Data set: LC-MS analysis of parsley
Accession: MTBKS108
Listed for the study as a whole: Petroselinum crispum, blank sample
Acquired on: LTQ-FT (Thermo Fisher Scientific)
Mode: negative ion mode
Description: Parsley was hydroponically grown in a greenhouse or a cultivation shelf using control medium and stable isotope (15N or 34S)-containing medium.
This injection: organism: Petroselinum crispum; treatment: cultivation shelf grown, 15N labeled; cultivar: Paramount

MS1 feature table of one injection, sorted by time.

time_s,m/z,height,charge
2088,609.240,6.1e4,1
2088,585.183,5.1e4,-
2088,285.098,3.7e4,1
2092,717.188,7.3e4,1
2092,457.156,2.1e4,-
2094,471.208,5.9e4,1
2094,749.345,4.0e4,1
2094,725.287,3.4e4,1
2094,933.289,2.2e4,1
2096,759.329,2.9e4,1
2096,761.309,2.1e4,1
2099,725.251,2.5e4,1
2099,749.308,2.2e4,1
2100,735.271,3.2e4,1
2100,817.241,2.8e4,1
2100,687.214,2.6e4,1
2100,841.299,2.5e4,1
2100,711.272,2.4e4,1
2104,609.146,1.1e5,1
2104,481.193,9.7e4,1
2104,437.166,6.7e4,1
2104,665.230,4.7e4,1
2104,435.187,3.0e4,1
2106,569.209,2.6e4,1
2108,835.215,4.7e4,1
2108,935.231,3.6e4,1
2110,561.146,7.4e4,1
2110,517.156,5.4e4,1
2110,473.130,3.8e4,1
2111,843.277,2.7e4,1
2113,525.219,2.4e4,1
2113,507.208,2.0e4,1
2116,813.303,2.1e4,1
2118,539.198,7.3e4,1
2118,563.162,5.9e4,1
2118,477.161,2.6e4,1
2120,387.130,3.8e4,1
2120,511.146,2.5e4,1
2120,871.345,2.4e4,1
2121,495.172,3.0e4,1
2121,427.182,2.5e4,1
2121,681.261,2.4e4,1
2123,285.061,3.0e4,1
2123,409.171,2.5e4,-
2125,709.292,2.7e4,1
2129,293.124,1.1e5,1
2129,659.276,4.8e4,1
2129,459.085,4.3e4,1
2129,527.235,3.7e4,1
2129,587.255,2.2e4,1
2131,485.188,4.7e4,1
2131,805.335,2.6e4,-
2133,777.340,2.0e4,-
2135,835.345,7.6e4,1
2135,761.308,4.3e4,1
2135,393.177,3.5e4,-
2137,461.166,8.0e4,1
2137,513.182,3.2e4,1
2140,523.203,3.8e4,-
2142,457.193,7.7e4,1
2142,711.141,2.7e4,1
2146,515.234,9.4e4,1
2148,961.262,3.0e4,-
2148,865.356,2.6e4,1
2148,953.444,2.3e4,1
2148,475.146,2.3e4,-
2148,737.287,2.0e4,1
2150,967.461,4.0e4,1
2150,893.314,3.3e4,1
2152,809.345,9.9e4,1
2152,707.241,9.3e4,1
2152,795.330,6.0e4,1
2152,353.145,3.6e4,1
2152,916.283,2.1e4,-
2154,1173.412,3.0e4,1
2156,372.102,6.3e4,-
2156,787.209,2.6e4,1
2156,757.256,2.5e4,1
2156,769.221,2.3e4,1
2156,539.198,2.3e4,-
2156,759.273,2.2e4,1
2156,673.271,2.1e4,1
2156,509.224,2.1e4,1
2158,591.157,3.4e4,1
2161,833.309,6.2e4,-
2161,689.149,2.9e4,-
2161,485.212,2.7e4,-
2161,614.156,2.1e4,-
2162,505.193,9.6e4,1
2162,943.403,5.3e4,1
2164,909.383,6.0e4,1
2164,991.425,3.4e4,1
2164,883.309,3.0e4,1
2164,771.236,2.1e4,-
2166,1067.290,4.0e4,1
2166,915.279,3.7e4,-
2166,805.335,3.3e4,1
2166,614.181,2.3e4,-
2166,459.115,2.1e4,-
2169,671.256,3.8e4,-
